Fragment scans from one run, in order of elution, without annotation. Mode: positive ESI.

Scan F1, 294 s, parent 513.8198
BEGIN PEAKS
133.0890 / 100%
177.1164 / 79%
389.2157 / 70%
144.0792 / 50%
166.0924 / 39%
180.1060 / 38%
102.0691 / 33%
221.1404 / 29%
126.0920 / 27%
155.1014 / 26%
390.2273 / 24%
388.2006 / 20%
277.1044 / 19%
233.0788 / 18%
END PEAKS

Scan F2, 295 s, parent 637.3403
BEGIN PEAKS
344.1820 / 100%
343.1749 / 41%
637.3405 / 34%
345.1847 / 24%
469.2685 / 21%
512.2531 / 15%
470.2728 / 8%
513.2565 / 5%
END PEAKS

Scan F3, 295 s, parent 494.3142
BEGIN PEAKS
102.0702 / 100%
180.1066 / 93%
133.0898 / 69%
120.0849 / 66%
177.1161 / 59%
168.1051 / 49%
155.1064 / 45%
164.0372 / 45%
124.0807 / 44%
184.0791 / 41%
265.1219 / 31%
224.0600 / 31%
394.1758 / 29%
146.0951 / 29%
END PEAKS

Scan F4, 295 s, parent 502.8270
BEGIN PEAKS
180.1064 / 100%
133.0887 / 86%
177.1147 / 55%
500.2796 / 48%
144.0815 / 45%
271.1528 / 39%
145.1065 / 36%
137.0660 / 32%
162.0590 / 28%
201.1337 / 27%
166.0897 / 26%
436.1604 / 26%
338.1172 / 26%
501.2798 / 25%
END PEAKS

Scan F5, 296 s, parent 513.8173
BEGIN PEAKS
180.1056 / 100%
133.0854 / 63%
144.0781 / 45%
212.0795 / 36%
389.2164 / 32%
224.1007 / 30%
166.0948 / 30%
172.0848 / 24%
470.2701 / 23%
319.1219 / 23%
102.0688 / 23%
177.1223 / 23%
229.1547 / 22%
124.0860 / 20%
END PEAKS

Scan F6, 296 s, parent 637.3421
BEGIN PEAKS
344.1830 / 100%
343.1752 / 35%
637.3428 / 29%
345.1855 / 20%
469.2709 / 15%
512.2534 / 11%
470.2728 / 5%
END PEAKS

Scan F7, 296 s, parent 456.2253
BEGIN PEAKS
313.1266 / 100%
456.2244 / 84%
331.1358 / 67%
438.2130 / 52%
168.1056 / 51%
285.1301 / 37%
314.1275 / 28%
108.0836 / 16%
332.1417 / 16%
150.0957 / 14%
295.1157 / 14%
439.2175 / 14%
275.1779 / 11%
180.1052 / 11%
END PEAKS

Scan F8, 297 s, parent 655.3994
BEGIN PEAKS
133.0889 / 100%
180.1059 / 79%
177.1169 / 54%
456.2216 / 54%
243.1315 / 35%
199.0999 / 31%
287.1503 / 28%
111.0469 / 28%
653.3251 / 27%
155.0707 / 26%
375.2081 / 26%
652.4597 / 23%
653.4720 / 22%
481.2625 / 21%
END PEAKS

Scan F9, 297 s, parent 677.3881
BEGIN PEAKS
677.3846 / 100%
674.3698 / 16%
675.3811 / 11%
674.8787 / 11%
133.0894 / 11%
180.1062 / 8%
437.2508 / 7%
261.1410 / 7%
177.1162 / 7%
481.2709 / 6%
305.1631 / 6%
349.1945 / 6%
525.3038 / 5%
569.3253 / 5%
END PEAKS

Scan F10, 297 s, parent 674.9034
BEGIN PEAKS
180.1053 / 100%
133.0878 / 98%
177.1135 / 86%
305.1676 / 72%
481.2764 / 62%
393.2197 / 57%
243.1221 / 52%
217.1100 / 43%
261.1384 / 42%
569.3228 / 42%
155.0745 / 40%
525.3098 / 38%
437.2453 / 35%
349.1943 / 34%
END PEAKS

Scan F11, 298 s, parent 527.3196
BEGIN PEAKS
133.0891 / 100%
177.1160 / 67%
144.0797 / 38%
185.1327 / 32%
284.2043 / 25%
157.1381 / 24%
166.0924 / 22%
180.1063 / 19%
221.1426 / 17%
155.1032 / 17%
102.0708 / 15%
168.1078 / 11%
126.0953 / 9%
124.0836 / 9%
END PEAKS

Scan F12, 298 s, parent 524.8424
BEGIN PEAKS
133.0893 / 100%
177.1163 / 58%
180.1060 / 51%
144.0802 / 41%
102.0712 / 39%
185.1322 / 30%
155.1011 / 27%
124.0840 / 21%
146.0950 / 19%
221.1454 / 17%
157.1378 / 15%
303.1479 / 14%
166.0914 / 13%
523.2810 / 12%
END PEAKS

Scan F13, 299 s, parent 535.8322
BEGIN PEAKS
133.0889 / 100%
177.1164 / 91%
144.0800 / 57%
180.1065 / 52%
166.0946 / 34%
375.2047 / 19%
221.1467 / 18%
232.0809 / 17%
240.1189 / 17%
199.0970 / 16%
122.0626 / 15%
130.0711 / 14%
205.0983 / 14%
188.1065 / 13%
END PEAKS

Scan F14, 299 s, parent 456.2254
BEGIN PEAKS
313.1263 / 100%
456.2263 / 72%
331.1366 / 61%
168.1053 / 39%
438.2118 / 35%
285.1288 / 33%
314.1288 / 19%
332.1396 / 17%
150.0959 / 17%
108.0837 / 16%
295.1139 / 11%
275.1835 / 10%
439.2180 / 10%
286.1304 / 8%
END PEAKS

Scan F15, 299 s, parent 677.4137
BEGIN PEAKS
133.0895 / 100%
177.1170 / 54%
155.0724 / 28%
180.1068 / 20%
674.8809 / 20%
283.1825 / 17%
175.0997 / 16%
166.0867 / 15%
195.1316 / 14%
327.2164 / 13%
137.0628 / 12%
243.1371 / 11%
201.1171 / 11%
111.0448 / 11%
END PEAKS

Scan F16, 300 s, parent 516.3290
BEGIN PEAKS
180.1047 / 100%
133.0909 / 62%
357.1889 / 45%
177.1142 / 42%
102.0695 / 39%
210.1153 / 29%
230.1676 / 29%
389.2151 / 28%
358.1914 / 26%
155.1015 / 24%
175.0715 / 23%
514.3010 / 21%
196.1127 / 21%
146.0991 / 21%
END PEAKS

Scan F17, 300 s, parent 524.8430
BEGIN PEAKS
133.0891 / 100%
180.1061 / 95%
185.1331 / 68%
284.2018 / 61%
157.1382 / 54%
245.1887 / 28%
102.0666 / 26%
177.1157 / 23%
144.0771 / 23%
233.1070 / 21%
305.1909 / 21%
183.1494 / 20%
305.1685 / 20%
166.0922 / 20%
END PEAKS

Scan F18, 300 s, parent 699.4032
BEGIN PEAKS
699.3976 / 100%
696.3913 / 22%
133.0888 / 18%
437.2482 / 12%
177.1168 / 12%
696.8922 / 12%
697.3829 / 12%
180.1079 / 10%
481.2806 / 7%
181.1041 / 6%
199.1031 / 6%
305.1615 / 6%
525.3079 / 6%
243.1275 / 6%
END PEAKS

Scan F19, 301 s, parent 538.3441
BEGIN PEAKS
133.0901 / 100%
177.1164 / 43%
102.0703 / 38%
155.1020 / 23%
124.0836 / 22%
180.1062 / 15%
146.0976 / 14%
134.0934 / 10%
131.0718 / 8%
168.1053 / 7%
175.0962 / 7%
111.0753 / 5%
113.0611 / 5%
181.1129 / 5%
END PEAKS

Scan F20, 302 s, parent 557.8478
BEGIN PEAKS
133.0894 / 100%
177.1175 / 97%
144.0810 / 66%
166.0952 / 31%
102.0704 / 24%
180.1061 / 24%
221.1433 / 21%
155.1044 / 17%
188.1089 / 15%
146.0943 / 14%
287.1462 / 13%
391.2035 / 10%
331.1797 / 10%
134.0939 / 9%
END PEAKS

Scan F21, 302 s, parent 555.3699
BEGIN PEAKS
133.0897 / 100%
177.1158 / 70%
144.0798 / 40%
166.0934 / 32%
180.1060 / 31%
221.1432 / 20%
188.1092 / 15%
120.0812 / 11%
174.0762 / 10%
124.0838 / 9%
265.1655 / 8%
199.1318 / 8%
155.0982 / 8%
535.3071 / 7%
END PEAKS

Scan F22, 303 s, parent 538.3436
BEGIN PEAKS
133.0893 / 100%
102.0697 / 49%
180.1063 / 30%
177.1161 / 28%
124.0853 / 21%
155.1037 / 20%
181.1102 / 13%
146.0981 / 13%
120.0804 / 12%
201.1698 / 8%
134.0898 / 8%
154.0540 / 7%
213.1030 / 7%
147.1221 / 7%
END PEAKS

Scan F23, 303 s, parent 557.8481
BEGIN PEAKS
177.1157 / 100%
133.0904 / 81%
180.1066 / 48%
168.1057 / 48%
321.1902 / 40%
303.1759 / 36%
178.0911 / 34%
144.0807 / 32%
102.0712 / 31%
166.0936 / 30%
275.1817 / 21%
181.1109 / 20%
146.0955 / 20%
150.0951 / 18%
END PEAKS

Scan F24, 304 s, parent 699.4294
BEGIN PEAKS
133.0892 / 100%
177.1167 / 55%
321.1906 / 33%
180.1084 / 32%
303.1776 / 21%
381.2138 / 17%
168.1051 / 16%
243.1331 / 15%
199.0903 / 15%
276.1907 / 15%
293.1936 / 14%
199.1063 / 13%
347.1622 / 13%
696.3920 / 13%
END PEAKS

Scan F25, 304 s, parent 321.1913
BEGIN PEAKS
150.0957 / 100%
108.0848 / 93%
136.0799 / 81%
168.1070 / 66%
178.0913 / 45%
196.1030 / 24%
126.0954 / 22%
233.1712 / 12%
151.0984 / 11%
275.1827 / 9%
169.1109 / 8%
134.1003 / 8%
179.0957 / 8%
261.1672 / 7%
END PEAKS

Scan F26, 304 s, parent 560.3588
BEGIN PEAKS
133.0899 / 100%
177.1160 / 43%
102.0706 / 33%
124.0848 / 28%
155.1026 / 19%
146.0980 / 18%
168.1074 / 11%
321.1901 / 8%
221.1440 / 7%
303.1797 / 6%
178.1173 / 6%
111.0764 / 6%
131.0750 / 6%
134.0934 / 5%
END PEAKS

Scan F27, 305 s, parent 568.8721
BEGIN PEAKS
133.0896 / 100%
177.1170 / 58%
144.0810 / 30%
102.0704 / 21%
221.1426 / 17%
124.0847 / 15%
155.1027 / 11%
166.0932 / 9%
134.0937 / 9%
146.0976 / 7%
188.1098 / 7%
178.1189 / 6%
131.0744 / 6%
111.0746 / 5%
END PEAKS

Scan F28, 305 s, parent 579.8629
BEGIN PEAKS
133.0900 / 100%
177.1174 / 74%
144.0799 / 61%
166.0941 / 36%
221.1438 / 25%
180.1080 / 18%
188.1067 / 17%
178.1198 / 8%
265.1687 / 8%
391.2061 / 7%
124.0841 / 7%
343.1702 / 6%
222.1507 / 6%
131.0754 / 6%
END PEAKS

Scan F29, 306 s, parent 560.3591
BEGIN PEAKS
133.0894 / 100%
102.0704 / 45%
177.1166 / 45%
124.0844 / 32%
155.1022 / 28%
146.0981 / 22%
180.1073 / 20%
267.1410 / 13%
178.1190 / 11%
134.0919 / 11%
111.0770 / 10%
168.1077 / 10%
131.0734 / 9%
321.1887 / 8%
END PEAKS

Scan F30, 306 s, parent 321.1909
BEGIN PEAKS
150.0951 / 100%
108.0846 / 86%
136.0797 / 77%
168.1067 / 76%
126.0952 / 31%
178.0903 / 28%
196.1017 / 24%
275.1817 / 11%
233.1721 / 10%
151.0983 / 10%
137.0817 / 9%
134.1003 / 7%
109.0875 / 7%
261.1678 / 6%
END PEAKS

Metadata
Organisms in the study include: Homo sapiens, Rattus norvegicus
Acquired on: maXis
Preparation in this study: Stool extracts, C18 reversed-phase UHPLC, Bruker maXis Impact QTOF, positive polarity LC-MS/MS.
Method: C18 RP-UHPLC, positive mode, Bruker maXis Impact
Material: stool
Project: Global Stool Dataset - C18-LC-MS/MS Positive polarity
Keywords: Stool
Repository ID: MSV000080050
